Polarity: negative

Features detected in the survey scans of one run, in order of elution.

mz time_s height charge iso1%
259.814 562 1.7e1 - -
671.529 562 9.1e0 - -
248.929 563 1.5e1 - -
190.880 564 2.5e1 - -
322.744 564 1.8e1 - -
320.745 565 2.6e1 - -
523.642 565 9.7e0 - -
100.930 566 2.1e1 - -
102.961 566 1.6e1 - -
217.820 566 1.4e1 - -
136.889 566 1.0e1 - -
270.855 567 3.4e1 - -
531.695 567 2.8e1 - -
296.787 567 1.7e1 - -
566.699 567 1.2e1 - -
102.932 568 3.0e1 - -
344.846 568 2.8e1 - -
186.928 568 8.1e0 - -
246.852 569 2.7e1 - -
202.889 570 3.4e1 - -
299.774 570 1.8e1 - -
309.766 571 1.3e1 - -
529.700 572 2.4e1 - -
214.823 572 1.5e1 - -
638.593 572 1.5e1 - -
649.604 572 1.4e1 - -
143.891 573 3.5e1 - -
368.969 573 2.9e1 - -
340.849 573 2.5e1 - -
217.826 573 2.1e1 - -
222.821 573 2.1e1 - -
176.850 574 1.9e1 - -
118.892 574 8.1e0 - -
216.823 575 1.7e1 - -
314.745 575 1.4e1 - -
310.774 576 3.1e1 - -
218.819 576 1.6e1 - -
445.657 576 9.2e0 - -
148.900 578 2.2e1 - -
322.746 578 2.0e1 - -
